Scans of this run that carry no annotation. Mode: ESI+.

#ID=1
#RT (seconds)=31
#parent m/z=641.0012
ProductMz	rel. int. %
184.9880	17.1
198.0467	28.2
225.9952	23.9
251.0203	17.1
268.9863	18.8
273.0153	23.9
287.0225	34.2
298.8842	17.1
298.9982	29.9
322.9122	25.6
357.8791	19.7
395.0478	17.1
395.9640	17.1
475.8514	17.9
510.8744	23.9
514.2793	23.1
541.9941	18.8
558.0362	18.8
560.7963	19.7
602.0292	100.0
622.0291	29.9
640.9944	92.3
//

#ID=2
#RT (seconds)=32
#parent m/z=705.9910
ProductMz	rel. int. %
80.9473	6.6
191.0716	4.3
250.9532	4.8
327.0070	5.2
331.9492	6.2
377.1145	5.2
414.9542	4.1
455.9829	4.1
487.0090	6.0
510.8012	4.5
519.9349	4.5
557.8601	6.0
560.9705	4.3
582.0214	6.2
622.0300	4.8
644.0100	100.0
645.0003	30.2
648.7501	4.8
677.5015	3.5
686.9490	3.9
703.9783	6.2
//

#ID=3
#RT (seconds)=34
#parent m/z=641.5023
ProductMz	rel. int. %
331.8672	36.5
332.8185	39.2
332.9653	27.0
373.9465	29.7
432.8807	32.4
457.9707	21.6
510.7876	44.6
510.9755	33.8
518.0121	45.9
535.8540	36.5
549.4763	29.7
583.0326	21.6
602.0150	79.7
603.0346	58.1
633.0129	37.8
641.4958	100.0
//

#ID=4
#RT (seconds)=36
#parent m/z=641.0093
ProductMz	rel. int. %
208.9266	22.2
212.9140	14.3
225.9585	14.3
296.9551	23.0
304.9537	21.4
376.7830	18.2
411.9760	21.4
436.9926	14.3
441.4726	17.5
459.9841	14.3
476.0233	15.1
490.9622	23.0
506.7442	15.1
518.0158	15.1
539.0261	18.2
541.9957	19.8
562.0200	24.6
582.0157	19.0
602.0217	100.0
603.0121	26.2
621.9924	17.5
641.0082	96.0
//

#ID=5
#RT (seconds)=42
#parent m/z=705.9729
ProductMz	rel. int. %
83.0218	1.7
329.1075	1.9
373.9084	1.8
388.8316	1.9
391.9785	2.4
392.0089	1.5
398.0220	1.6
426.9038	1.5
456.9836	1.5
475.9291	2.6
525.0640	2.3
558.4404	2.3
573.9503	1.6
602.0244	9.7
606.4092	1.8
622.0245	5.6
644.0133	100.0
645.0253	22.2
646.0103	5.0
657.9914	2.0
659.9616	1.7
682.3795	1.7
//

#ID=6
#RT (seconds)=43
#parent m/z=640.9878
ProductMz	rel. int. %
191.9588	50.0
246.9249	52.3
267.0101	70.5
311.9442	45.5
346.8926	52.3
353.9515	52.3
398.8753	68.2
400.0294	36.4
435.9828	38.6
455.9883	45.5
457.9937	40.9
491.9645	52.3
498.5627	68.2
504.9312	43.2
516.7418	40.9
517.9831	40.9
576.0273	40.9
582.0219	63.7
583.0208	54.5
602.0167	100.0
//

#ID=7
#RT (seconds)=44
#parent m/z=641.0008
ProductMz	rel. int. %
113.0016	9.4
169.9727	9.9
204.9773	8.5
241.0089	11.3
243.9472	14.1
332.9356	8.5
340.9846	8.5
350.9474	13.1
355.1977	8.0
504.9191	8.0
518.0006	13.6
520.9374	8.9
521.9814	9.9
540.0124	8.0
540.9714	9.4
569.0156	9.9
582.0215	12.2
600.9026	11.3
602.0295	61.0
617.9689	19.3
630.9944	25.3
641.0057	100.0
//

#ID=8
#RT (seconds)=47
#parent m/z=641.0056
ProductMz	rel. int. %
237.0430	16.3
241.9991	14.7
269.9374	12.4
283.1233	19.4
283.9525	19.4
344.8596	12.4
454.0235	17.1
454.8871	17.8
468.8486	21.7
480.0522	17.1
487.7360	18.6
487.9349	15.5
498.9916	13.2
511.9088	24.8
524.8711	15.5
533.9476	14.0
540.0105	17.1
602.0216	61.2
604.0284	15.5
622.0309	13.2
641.0040	100.0
//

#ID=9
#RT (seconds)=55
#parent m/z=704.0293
ProductMz	rel. int. %
98.9725	6.0
247.9331	5.2
250.9966	5.2
274.9241	3.9
322.9870	8.3
457.9867	3.9
519.8568	5.2
536.1143	7.7
538.0198	5.0
541.5651	7.5
579.9750	4.6
603.0091	4.3
622.0278	7.0
639.9672	3.7
644.0082	100.0
644.0654	11.4
645.0211	7.0
645.1035	6.6
646.7045	6.0
647.4362	4.1
651.0057	4.1
657.9567	5.2
//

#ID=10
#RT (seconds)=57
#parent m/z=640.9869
ProductMz	rel. int. %
208.9614	27.6
252.9277	44.7
269.9923	40.8
292.9428	36.8
310.9273	32.9
351.9595	31.6
367.9778	27.6
374.8886	43.4
386.9082	30.3
413.9833	27.6
484.5220	32.9
493.0914	39.5
493.9520	26.3
518.0081	30.3
525.0308	30.3
544.3958	32.9
546.9566	27.6
559.0372	53.9
562.0209	26.3
601.3895	36.8
602.0184	100.0
636.6826	36.8
//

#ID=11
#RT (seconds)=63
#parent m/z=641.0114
ProductMz	rel. int. %
125.9966	14.6
138.9858	10.9
269.9366	10.0
278.0623	13.6
282.9749	10.0
298.9858	10.0
331.9514	9.1
345.3893	10.5
398.8234	8.2
444.9203	14.1
454.3264	13.2
479.9751	10.9
514.8077	10.5
518.0462	11.8
524.8054	8.2
534.9002	10.0
538.0349	8.6
543.0087	8.2
562.5338	11.4
602.0278	63.6
622.0449	11.8
641.0047	100.0
//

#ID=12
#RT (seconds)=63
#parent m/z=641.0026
ProductMz	rel. int. %
192.9605	27.3
247.9439	29.5
269.9911	22.7
288.9904	38.6
311.9330	25.0
316.9421	31.8
406.2991	30.7
426.8941	29.5
467.3815	25.0
472.9311	23.9
498.0182	19.3
518.0055	43.2
540.0375	20.5
562.0136	27.3
577.0352	28.4
593.9682	26.1
602.0884	26.1
603.0327	20.5
622.0508	25.0
637.9852	21.6
639.1751	23.9
641.0033	100.0
//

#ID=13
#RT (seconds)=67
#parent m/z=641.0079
ProductMz	rel. int. %
164.9647	19.0
167.9446	9.1
220.9889	8.1
266.9260	10.0
347.7828	11.8
391.9742	11.3
438.0230	7.2
475.9853	8.1
479.3900	13.6
485.9205	8.6
518.0038	8.6
539.0138	9.1
544.7422	7.7
546.4873	9.5
552.7913	11.8
577.9860	8.1
582.0315	17.7
598.9704	8.6
602.0191	85.5
622.0173	17.2
637.2733	9.1
641.0090	100.0
//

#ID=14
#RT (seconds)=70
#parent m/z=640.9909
ProductMz	rel. int. %
242.9182	24.3
247.9406	21.4
288.9397	26.2
290.8450	24.3
290.9279	35.9
306.9131	28.2
331.9547	23.3
398.8781	18.4
452.2030	31.1
455.9968	43.7
466.8186	18.4
470.9571	19.4
499.1222	25.2
535.9478	24.3
538.0034	28.2
540.0096	19.4
547.2000	21.4
567.9990	26.2
579.9160	19.4
596.8627	28.2
602.0253	100.0
622.0486	19.4
//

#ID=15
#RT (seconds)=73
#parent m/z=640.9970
ProductMz	rel. int. %
125.9900	18.0
176.9574	15.3
198.1504	14.7
228.9792	14.0
233.9352	11.3
266.9219	12.0
274.0007	20.0
311.9523	11.3
395.9648	11.3
409.9461	18.0
458.0032	24.0
470.9296	14.0
477.0259	14.7
540.0224	17.3
549.9403	12.0
551.9664	13.3
562.9976	16.0
600.9947	14.0
602.0333	30.0
603.0198	13.3
636.4669	13.3
641.0011	100.0
//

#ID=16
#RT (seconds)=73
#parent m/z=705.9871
ProductMz	rel. int. %
261.9420	3.0
274.9592	4.3
296.9186	3.0
388.8861	3.8
394.8959	3.0
449.9874	3.0
480.0013	3.6
511.1524	3.6
512.8508	3.0
518.0164	3.0
575.0972	3.5
601.9445	4.7
602.0214	4.7
605.8510	5.2
622.0253	4.7
623.5525	3.5
643.9398	3.9
644.0094	100.0
645.0106	7.9
650.5071	3.8
684.9777	3.5
705.9918	15.2
//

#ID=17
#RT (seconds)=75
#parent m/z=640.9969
ProductMz	rel. int. %
184.9595	9.9
283.9370	13.8
316.9858	9.4
345.0930	11.8
373.9636	12.8
435.9927	11.8
448.8265	11.3
455.9960	10.3
457.9849	9.4
500.1000	11.3
501.9624	16.7
518.0005	15.8
523.4521	11.3
534.8799	12.3
562.0041	11.3
582.0146	11.3
602.0244	45.8
602.0787	18.7
603.0251	10.8
622.0546	10.8
637.9867	16.3
640.9990	100.0
//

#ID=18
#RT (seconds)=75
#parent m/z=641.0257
ProductMz	rel. int. %
123.9928	15.0
243.9545	33.7
244.9288	15.0
247.9348	42.0
271.9357	20.6
280.9944	18.7
288.9323	35.5
373.9609	20.6
392.8035	20.6
418.1576	36.4
442.8311	24.3
476.9033	16.8
525.8737	18.7
539.9979	21.5
541.9960	23.4
581.9977	25.2
602.0251	100.0
603.0215	15.9
606.0660	16.8
622.0230	27.1
627.5321	21.5
637.9713	16.8
//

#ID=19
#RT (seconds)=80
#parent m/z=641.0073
ProductMz	rel. int. %
223.8848	10.3
244.9235	10.3
246.9283	13.2
260.9269	11.5
285.9543	11.5
287.9507	9.8
294.8005	10.3
365.4140	14.4
373.9692	13.2
452.9002	10.3
464.0054	10.3
541.0179	18.4
545.5587	11.5
563.9844	10.9
582.0250	11.5
583.1000	10.3
602.0253	71.8
616.9813	9.8
622.0184	35.1
630.7787	12.1
641.0035	100.0
//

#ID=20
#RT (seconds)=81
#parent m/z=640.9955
ProductMz	rel. int. %
183.9341	9.0
207.9414	16.6
228.9875	9.0
247.0273	13.6
247.9173	8.5
308.9940	11.6
309.9505	12.1
358.0080	9.0
393.9685	11.1
447.8629	9.5
448.8148	13.1
448.9003	11.6
502.1078	9.0
523.6616	11.1
538.0219	11.6
540.0114	10.6
558.8706	27.1
561.9889	16.6
563.9293	10.1
602.0195	33.2
622.9919	13.1
641.0026	100.0
//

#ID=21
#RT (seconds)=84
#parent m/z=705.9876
ProductMz	rel. int. %
205.9596	1.6
463.4813	2.4
475.9990	2.1
480.8936	1.4
554.9125	3.5
562.9725	2.1
574.7520	1.5
585.9326	1.7
591.3104	1.9
592.9054	1.5
602.0193	2.9
603.0582	2.0
622.0355	7.1
640.9957	2.0
644.0135	100.0
644.0858	3.6
645.0145	13.0
646.0241	6.0
646.8782	1.6
682.7665	1.7
686.9719	1.9
705.9799	13.7
//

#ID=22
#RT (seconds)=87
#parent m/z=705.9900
ProductMz	rel. int. %
83.0199	5.8
84.9595	5.4
288.9559	4.6
310.9258	4.8
310.9697	5.4
342.0112	4.2
345.0069	4.6
356.2357	4.6
363.8886	5.2
450.9695	4.2
455.9838	5.0
549.8583	4.2
602.0229	9.8
618.9183	5.2
622.0403	4.4
637.9642	4.6
643.9292	12.5
644.0142	100.0
645.0100	24.1
645.0643	9.1
661.8522	5.2
697.9753	5.8
//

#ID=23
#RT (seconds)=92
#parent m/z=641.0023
ProductMz	rel. int. %
226.0384	19.4
244.8986	16.0
281.9634	13.9
287.9543	22.9
288.9272	13.2
290.9955	21.5
291.7668	15.3
292.9652	22.9
332.9331	13.9
370.8302	11.1
491.2809	22.2
492.9446	19.4
518.0532	22.9
538.0172	19.4
539.9996	13.2
600.9525	12.5
602.0183	76.4
602.4731	13.9
603.0225	16.0
606.9929	12.5
622.0331	26.4
640.9970	100.0
//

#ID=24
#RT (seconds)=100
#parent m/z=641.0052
ProductMz	rel. int. %
120.9976	7.9
167.9386	10.8
224.9370	7.9
228.9139	7.9
243.9441	10.8
247.9398	10.4
263.9527	7.9
290.9991	8.6
308.7857	7.9
313.8133	16.8
352.0625	10.4
373.9503	8.2
383.0602	12.9
476.9766	7.9
500.4358	9.3
501.9877	8.6
523.0745	10.4
542.7840	9.0
602.0275	36.2
604.0324	8.6
632.7058	15.4
641.0046	100.0
//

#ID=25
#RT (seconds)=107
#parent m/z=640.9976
ProductMz	rel. int. %
159.0354	15.6
245.9996	15.0
246.9112	21.8
247.9345	19.0
277.9897	12.2
304.7880	13.6
308.8906	15.0
310.9906	12.2
395.9119	14.3
398.8129	12.2
402.8220	14.3
415.9672	12.2
468.2137	13.6
472.5027	14.3
478.0000	14.3
510.0990	16.3
517.9882	28.6
531.8756	14.3
538.5155	13.6
602.0302	24.5
603.0159	13.6
641.0024	100.0
//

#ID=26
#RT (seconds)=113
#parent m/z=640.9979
ProductMz	rel. int. %
254.9275	9.6
274.9271	7.0
285.9603	7.9
288.9216	11.9
318.9974	7.6
411.8491	7.6
453.9511	12.2
455.9768	7.9
478.0163	12.2
482.9005	7.0
489.9715	7.0
509.7009	10.9
518.0182	15.2
538.0117	7.3
541.8969	9.3
541.9999	8.6
581.9881	10.6
602.0151	17.9
606.0261	7.6
622.0272	8.3
637.9598	7.3
641.0027	100.0
//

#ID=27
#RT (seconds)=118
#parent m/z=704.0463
ProductMz	rel. int. %
86.0969	3.4
146.9969	2.5
246.9290	2.6
266.9817	3.7
268.9897	3.6
356.7936	3.1
384.9297	2.7
456.3412	3.3
516.2144	3.0
516.8405	4.2
531.0154	3.5
541.3339	2.6
583.0274	2.9
591.8516	2.6
602.0296	5.7
610.9414	2.4
622.0333	9.1
644.0109	100.0
644.2359	2.6
645.0194	12.2
646.0183	6.4
651.0065	2.6
//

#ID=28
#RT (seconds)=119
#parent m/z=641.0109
ProductMz	rel. int. %
208.0320	12.1
227.9647	13.0
254.9239	11.6
269.9332	17.7
291.9837	9.8
327.9563	13.0
329.9639	11.6
338.9453	14.0
347.1473	11.6
405.0105	13.0
414.3764	10.7
418.9862	10.7
445.2042	13.5
446.7594	10.2
517.9985	11.2
538.7770	11.2
602.0216	100.0
603.0345	9.8
622.0203	9.8
623.0082	10.7
625.4860	11.6
637.9591	10.7
//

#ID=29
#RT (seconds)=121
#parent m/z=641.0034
ProductMz	rel. int. %
142.9996	12.5
204.9707	10.7
230.9929	8.0
243.9362	8.3
285.9529	8.3
392.9785	9.3
393.9792	10.4
416.9336	9.7
470.9211	8.3
477.8834	8.6
481.9853	8.3
491.4983	9.7
518.0283	11.4
520.8723	10.0
535.4456	9.7
540.0017	8.0
562.0057	17.7
581.9301	8.3
582.0126	12.1
602.0280	47.8
637.9702	19.7
641.0067	100.0
//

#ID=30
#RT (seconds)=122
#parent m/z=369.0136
ProductMz	rel. int. %
138.9941	40.3
160.0302	41.9
207.0127	43.6
208.9664	35.5
237.8739	37.1
243.9341	35.5
245.9589	29.0
247.0159	41.9
265.9469	33.9
282.1130	32.3
297.9852	54.8
308.9849	35.5
311.1886	40.3
325.9529	40.3
327.1077	30.6
329.9498	50.0
338.7159	56.4
348.7670	40.3
349.0032	100.0
355.9497	32.3
358.0103	67.7
365.0070	37.1
//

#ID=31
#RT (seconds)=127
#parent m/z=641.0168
ProductMz	rel. int. %
168.9726	58.0
209.9476	35.5
274.9286	33.9
330.1217	82.2
352.0232	32.3
394.8325	37.1
399.9778	33.9
459.9721	35.5
518.4142	40.3
531.4673	37.1
542.9951	46.7
545.0004	35.5
556.7624	37.1
557.4214	35.5
567.8908	37.1
582.0118	51.6
590.9094	37.1
602.0154	100.0
602.0595	74.2
603.0477	59.7
604.9902	32.3
622.0201	46.7
//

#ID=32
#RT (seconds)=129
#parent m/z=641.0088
ProductMz	rel. int. %
166.9547	9.5
206.9509	9.5
207.0340	6.8
214.1184	8.1
225.9654	10.2
249.9274	7.5
254.8417	8.8
254.9360	6.8
290.0101	8.1
311.9430	8.5
328.0093	11.2
373.9330	8.8
393.9664	11.9
474.9512	7.8
541.9953	7.8
558.4518	8.5
563.0223	8.5
582.0087	22.4
582.9695	7.5
584.9587	8.5
602.0145	47.8
641.0010	100.0
//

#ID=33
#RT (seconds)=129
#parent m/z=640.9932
ProductMz	rel. int. %
204.9941	19.1
207.9504	14.5
232.9840	16.8
246.9225	19.1
247.9962	20.6
308.9387	20.6
326.9493	19.1
330.8003	19.8
360.0123	22.9
401.9450	20.6
414.9583	15.3
465.7855	15.3
490.9762	19.1
498.0017	21.4
507.9754	15.3
520.0047	20.6
523.8743	22.9
527.8625	18.3
538.8904	17.6
592.9871	19.8
602.0184	100.0
603.0165	16.8
//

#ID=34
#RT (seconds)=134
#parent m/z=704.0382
ProductMz	rel. int. %
80.0458	9.8
174.9914	9.2
194.9919	7.6
202.9685	6.0
255.1258	6.2
340.9708	7.3
406.2314	8.2
418.9591	7.1
452.9358	7.3
545.3667	5.7
560.1418	7.3
573.8569	7.1
583.8820	6.8
584.3795	6.0
600.0479	7.6
602.0192	9.0
622.0201	10.9
622.0567	6.2
628.8211	9.5
643.9175	7.1
644.0102	100.0
645.0083	18.5
//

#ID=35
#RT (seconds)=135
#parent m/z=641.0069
ProductMz	rel. int. %
229.9090	10.9
270.9365	10.4
281.1345	10.9
290.9270	10.9
308.8487	14.2
310.9296	14.8
362.9005	13.7
400.9426	10.4
435.8444	10.9
477.9938	12.6
483.4886	17.5
503.0471	12.6
518.0049	10.9
538.8205	10.9
540.0067	16.4
542.0178	26.8
545.9803	13.7
556.8062	15.3
562.9874	10.9
602.0224	100.0
622.0358	10.9
623.0329	13.7
//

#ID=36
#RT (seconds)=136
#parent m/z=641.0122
ProductMz	rel. int. %
239.2338	53.3
243.9494	26.7
248.9890	24.0
289.9478	32.0
296.9319	46.7
312.8081	29.3
331.0393	29.3
331.2219	26.7
401.8684	37.3
406.9790	26.7
423.0225	34.7
458.8227	33.3
540.9896	25.3
557.0782	38.7
575.9281	26.7
582.0214	44.0
586.8137	28.0
592.7921	38.7
602.0272	100.0
602.0904	34.7
621.9225	25.3
622.0166	22.7
//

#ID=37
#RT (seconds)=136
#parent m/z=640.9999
ProductMz	rel. int. %
245.9991	10.1
266.9548	8.5
277.0674	10.5
298.9002	8.5
334.9147	8.1
345.1384	12.8
355.0812	10.5
372.8975	11.2
393.9776	14.3
412.8169	7.4
413.9940	9.3
427.9948	7.8
455.9856	10.5
489.0344	12.8
553.4672	9.7
564.1107	11.6
578.3565	13.2
582.0145	20.2
601.1036	7.8
602.0261	44.2
622.0306	16.3
641.0019	100.0
//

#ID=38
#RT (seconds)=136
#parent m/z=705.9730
ProductMz	rel. int. %
219.1476	4.9
284.0656	5.3
304.7746	5.8
316.9222	4.9
359.1008	5.1
427.3687	4.4
447.8308	6.3
476.9868	5.3
479.9764	4.9
516.7669	5.6
537.9728	5.8
538.0254	5.3
572.5104	4.4
602.0226	14.8
610.8325	8.5
622.0204	11.4
644.0096	100.0
644.0952	8.5
645.0157	24.8
646.0167	4.6
647.7525	5.6
705.9719	4.6
//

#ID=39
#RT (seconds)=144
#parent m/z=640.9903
ProductMz	rel. int. %
231.0105	15.9
243.9473	34.1
256.0008	26.8
305.0248	23.2
331.9584	16.7
333.9287	21.0
374.8910	23.9
382.9813	15.9
431.0780	27.5
466.8698	21.7
498.0034	21.0
555.9003	18.1
582.0219	60.2
602.0215	47.8
602.0489	59.4
603.0324	22.5
604.0828	16.7
605.5340	16.7
610.0273	15.9
622.0300	27.5
635.3495	19.6
640.9986	100.0
//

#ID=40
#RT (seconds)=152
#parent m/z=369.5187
ProductMz	rel. int. %
224.9232	80.6
237.0400	88.9
248.9805	75.0
249.9897	72.2
250.9104	69.4
259.9886	69.4
270.9274	80.6
284.7804	61.1
288.0204	61.1
289.9835	86.1
301.0327	83.3
303.9601	61.1
306.8120	100.0
313.9384	91.7
316.9945	88.9
329.9874	88.9
338.0089	72.2
338.9977	88.9
340.0039	86.1
348.0040	69.4
348.7352	97.2
367.0067	63.9
//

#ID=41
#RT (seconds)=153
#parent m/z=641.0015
ProductMz	rel. int. %
90.9744	22.9
181.0367	19.1
244.9766	15.3
248.9131	23.7
249.9307	15.3
317.9945	19.8
331.9532	16.8
336.8484	17.6
346.9091	18.3
373.9621	28.2
420.9374	16.8
424.3861	20.6
470.9024	32.1
484.3723	19.1
518.0069	17.6
549.9236	18.3
562.0363	16.8
581.3178	16.8
582.0125	32.8
602.0171	51.9
603.0236	27.5
641.0074	100.0
//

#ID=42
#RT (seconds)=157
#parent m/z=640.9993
ProductMz	rel. int. %
125.9941	25.9
251.9335	20.4
253.9171	33.3
280.8951	23.1
289.9387	20.4
352.9112	22.2
354.9726	19.4
371.0301	21.3
391.9714	23.1
411.8883	23.1
455.9973	24.1
466.9871	21.3
471.4137	19.4
510.8206	29.6
529.3785	29.6
545.0075	19.4
580.4729	25.9
582.0549	30.6
597.9540	23.1
602.0382	100.0
603.0294	27.8
622.0264	24.1
//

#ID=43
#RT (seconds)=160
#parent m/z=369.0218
ProductMz	rel. int. %
221.0618	59.6
234.9236	53.2
262.0023	66.0
266.9159	48.9
293.9353	55.3
298.9986	63.8
303.1870	63.8
319.7537	57.5
319.8813	48.9
321.0283	72.4
328.7026	83.0
328.7325	100.0
338.0008	53.2
339.0087	76.6
342.9622	76.6
348.7247	91.5
350.0143	59.6
351.6693	78.7
354.9559	53.2
358.0089	87.3
360.0011	57.5
367.2121	55.3
//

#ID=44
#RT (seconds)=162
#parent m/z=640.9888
ProductMz	rel. int. %
83.0217	52.5
209.9672	35.6
254.9252	37.3
293.1760	39.0
304.8653	35.6
351.9522	35.6
371.8490	32.2
377.9604	30.5
411.9718	32.2
452.9152	39.0
465.8549	30.5
480.0086	74.6
518.1257	49.1
560.8570	42.4
562.0114	37.3
563.0820	33.9
602.0276	100.0
602.9460	28.8
603.0255	59.3
611.2930	52.5
622.0246	49.1
637.9675	28.8
//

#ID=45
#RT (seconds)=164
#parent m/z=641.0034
ProductMz	rel. int. %
201.0118	8.7
210.9179	8.0
241.0353	10.4
287.9512	11.1
288.9380	8.3
290.0020	8.3
303.9595	8.7
309.9460	9.0
352.9492	12.2
416.9938	11.8
432.9170	9.7
449.8881	9.7
471.8761	9.0
484.9751	9.7
518.0043	10.8
519.9872	20.5
534.7742	9.4
550.8441	8.7
559.2165	9.0
582.0117	12.5
602.0225	38.5
641.0001	100.0
//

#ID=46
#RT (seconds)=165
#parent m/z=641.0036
ProductMz	rel. int. %
191.9661	26.1
204.9763	28.5
221.9359	16.9
231.9449	20.0
328.8607	23.1
446.9495	26.1
471.0188	20.0
520.9899	16.9
521.9883	16.9
527.4137	16.9
538.0061	17.7
540.0018	25.4
542.9187	23.8
555.3748	20.8
571.4167	20.0
582.0297	26.1
584.9879	23.1
602.0287	49.2
618.0112	23.1
619.9602	17.7
637.9517	21.5
640.9956	100.0
//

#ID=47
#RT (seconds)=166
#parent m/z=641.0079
ProductMz	rel. int. %
208.1135	11.8
242.9120	12.5
259.0451	8.7
287.9487	10.3
329.9644	8.0
344.9729	19.0
358.8642	9.1
394.9592	8.7
411.0147	9.9
416.9279	11.8
458.2889	8.4
460.9878	8.4
507.9826	8.4
510.8551	8.7
516.8472	8.4
529.1255	8.7
582.0157	24.7
593.9681	10.3
599.9529	16.0
602.0291	53.2
622.9098	8.4
641.0054	100.0
//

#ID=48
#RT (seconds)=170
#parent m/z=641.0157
ProductMz	rel. int. %
188.9781	18.3
288.9278	18.3
313.8272	24.8
338.9629	15.0
349.9641	15.7
354.0263	18.3
387.9474	17.0
389.8987	19.6
416.8726	17.6
477.0144	15.0
479.9874	15.7
499.8656	16.3
518.0106	28.1
538.0139	15.0
538.0619	18.9
540.0236	15.7
562.0113	17.0
581.9889	19.6
602.0256	100.0
603.0232	25.5
619.9321	18.3
622.0192	29.4
//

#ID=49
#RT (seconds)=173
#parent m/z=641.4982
ProductMz	rel. int. %
198.1532	25.0
267.9509	25.0
288.7176	43.2
306.9379	25.0
309.9492	23.9
331.9576	46.6
337.2065	29.5
371.9760	55.7
424.9100	25.0
455.9967	26.1
459.9403	23.9
464.8882	23.9
464.9154	29.5
499.9933	44.3
519.9998	27.3
548.8729	25.0
550.9121	28.4
561.7426	39.8
602.0089	100.0
603.0178	28.4
637.9763	25.0
639.9585	48.9
//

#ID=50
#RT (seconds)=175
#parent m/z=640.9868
ProductMz	rel. int. %
189.9451	21.3
229.9338	33.0
234.9244	26.6
290.9294	23.4
328.1061	26.6
384.9914	24.5
401.8519	24.5
410.8828	27.7
413.9808	28.7
422.9986	21.3
428.9101	23.4
445.7511	24.5
454.9983	22.3
521.1379	30.9
562.0206	25.6
578.8015	42.6
597.9589	23.4
602.0269	100.0
617.8330	21.3
619.9425	21.3
622.0255	43.6
623.0173	23.4
//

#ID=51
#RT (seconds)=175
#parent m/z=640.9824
ProductMz	rel. int. %
132.9875	25.2
215.1488	22.5
230.7825	32.4
247.9352	26.1
248.9200	53.1
279.9444	22.5
292.9227	36.0
302.8976	29.7
329.9528	29.7
418.7961	25.2
488.5894	27.9
521.9394	25.2
542.0113	30.6
558.7769	27.9
561.9911	31.5
578.0356	24.3
582.0125	25.2
602.0045	100.0
622.0375	26.1
629.8857	22.5
631.4975	30.6
637.9955	26.1
//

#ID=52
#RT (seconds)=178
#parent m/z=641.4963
ProductMz	rel. int. %
185.9494	42.5
210.9443	27.4
249.0072	58.9
278.0800	28.8
279.0364	30.1
295.0059	34.2
307.9897	31.5
316.9951	28.8
404.9698	52.0
455.3945	45.2
495.0142	28.8
502.9483	38.4
514.9728	38.4
594.9936	38.4
595.4207	45.2
602.0309	100.0
603.0262	37.0
605.8928	28.8
622.0189	35.6
626.6855	41.1
637.1502	31.5
641.5054	93.1
//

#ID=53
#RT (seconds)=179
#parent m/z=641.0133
ProductMz	rel. int. %
245.9385	27.8
287.0435	22.6
325.9519	33.1
349.0430	17.3
366.9967	21.8
369.0128	18.0
416.0050	22.6
424.9318	21.1
464.9596	20.3
481.9169	18.0
496.8899	18.8
515.0640	21.1
540.5154	20.3
541.3838	20.3
559.9197	19.5
582.0180	45.9
583.9227	21.1
602.0242	100.0
616.2289	21.1
622.0297	39.1
631.9546	24.8
638.9757	22.6
//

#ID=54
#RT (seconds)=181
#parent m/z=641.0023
ProductMz	rel. int. %
163.0109	29.5
196.9558	30.7
204.9680	23.9
208.9399	21.6
287.0233	29.5
312.9308	35.2
331.9616	31.8
348.8990	27.3
435.9746	26.1
518.0184	22.7
546.9624	20.5
550.3947	23.9
558.4080	27.3
564.5306	31.8
568.8696	26.1
572.9591	22.7
575.4626	20.5
602.0214	76.2
604.0449	26.1
619.9529	63.6
637.9660	23.9
640.9995	100.0
//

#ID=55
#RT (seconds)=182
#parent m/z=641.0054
ProductMz	rel. int. %
245.9502	17.1
266.9497	10.8
299.7367	13.7
310.9861	10.4
367.2022	10.4
376.9930	12.1
393.9866	10.4
427.9694	12.1
470.8389	10.4
479.0212	15.4
480.9911	12.9
531.8392	14.6
546.2613	11.2
554.4386	10.4
558.0146	13.7
562.0520	11.2
582.0247	17.1
583.0164	16.2
602.0284	56.7
603.0271	13.3
637.9644	15.4
641.0034	100.0
//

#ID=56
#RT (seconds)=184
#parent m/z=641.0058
ProductMz	rel. int. %
193.9925	8.1
223.9848	8.8
231.0083	8.8
245.9380	7.5
250.0960	9.5
251.1812	8.5
272.0808	7.8
306.9929	8.5
313.2772	9.2
348.8910	8.1
370.1450	8.8
432.9622	6.8
458.9900	8.5
500.0082	7.8
522.0065	9.8
538.0183	7.1
562.0221	7.8
577.9518	7.5
602.0278	41.0
602.0775	7.8
637.9330	8.1
641.0020	100.0
//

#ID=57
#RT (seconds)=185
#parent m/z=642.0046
ProductMz	rel. int. %
166.9323	11.6
226.9861	9.3
227.0891	11.6
303.1135	14.9
384.0623	12.1
414.9922	15.4
420.8038	10.7
422.8703	10.2
443.1532	12.6
458.5067	12.6
477.5097	11.6
501.9987	14.0
505.9655	11.2
518.0068	14.9
539.9939	9.8
548.4396	10.7
551.4163	13.0
582.0235	17.2
589.9101	11.6
602.0167	100.0
603.0321	13.5
626.9958	11.6
//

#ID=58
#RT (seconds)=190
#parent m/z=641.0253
ProductMz	rel. int. %
210.9298	43.7
285.0186	36.6
288.9586	33.8
353.9871	38.0
355.1400	32.4
366.9332	46.5
406.9451	40.9
418.8206	40.9
432.9895	42.3
437.9055	35.2
458.8419	39.4
466.9470	40.9
490.7880	33.8
509.9820	33.8
518.4496	53.5
525.3952	45.1
561.8207	57.7
582.1993	46.5
597.9865	36.6
602.0204	100.0
603.0215	47.9
638.9772	36.6
//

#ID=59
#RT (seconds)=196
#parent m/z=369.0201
ProductMz	rel. int. %
141.0204	20.9
149.0492	20.9
189.0444	20.2
208.9493	17.9
231.9103	18.7
237.9714	19.4
247.9463	35.8
249.0690	24.6
288.6854	20.2
288.9230	18.7
308.6658	21.6
309.9474	25.4
318.0002	24.6
325.0242	24.6
330.0067	38.1
338.9974	20.9
339.7842	25.4
341.0526	18.7
348.0049	29.9
349.0044	100.0
350.0094	17.2
367.2275	19.4
//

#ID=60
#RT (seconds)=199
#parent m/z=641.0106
ProductMz	rel. int. %
185.9485	14.1
185.9898	12.6
231.9077	14.6
257.9590	19.4
268.9225	11.2
287.9510	18.0
291.0544	11.7
314.1316	13.6
325.9586	18.4
336.9735	11.7
357.8179	13.1
430.9962	11.2
433.1113	13.6
459.0476	16.0
470.6786	11.2
485.4975	14.1
513.7838	11.2
523.3601	11.7
528.9760	12.1
561.9901	12.1
602.0284	96.1
641.0048	100.0
//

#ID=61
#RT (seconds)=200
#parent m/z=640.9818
ProductMz	rel. int. %
178.9029	18.4
238.9742	15.0
253.9789	19.0
278.8089	17.7
287.9440	23.8
288.9203	14.3
289.9788	21.8
308.9912	23.1
332.0143	22.4
333.0783	22.4
444.7562	19.7
451.9074	14.3
455.9629	15.0
456.2189	14.3
462.6609	29.3
484.7207	19.7
535.9012	21.8
558.1973	22.4
582.0129	36.0
602.0223	100.0
603.0258	21.1
617.9849	27.9
//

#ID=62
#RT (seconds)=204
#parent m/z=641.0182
ProductMz	rel. int. %
186.9345	17.8
263.9367	20.7
271.9321	17.0
294.0265	19.3
353.9604	17.8
373.9604	22.2
375.8437	20.7
423.2536	18.5
424.0200	22.2
443.8871	26.7
451.7776	20.0
465.9264	23.7
477.0052	18.5
485.3454	19.3
534.0001	16.3
551.5298	24.4
556.4371	27.4
601.0804	16.3
602.0147	100.0
603.0314	31.8
615.0588	20.0
623.0363	17.0
//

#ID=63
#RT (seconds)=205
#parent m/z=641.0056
ProductMz	rel. int. %
212.8813	11.1
229.0761	12.6
242.9442	13.2
276.0289	11.6
289.9442	17.9
312.9315	15.3
318.9456	12.1
330.9404	13.2
356.9205	12.6
435.9709	12.1
446.0156	13.2
455.9113	12.1
474.9680	12.1
475.1063	17.4
487.7469	11.6
521.1335	16.8
562.0150	17.4
564.2119	11.1
582.0070	27.4
602.0216	52.6
621.2936	11.6
640.9962	100.0
//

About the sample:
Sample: a blank or control run
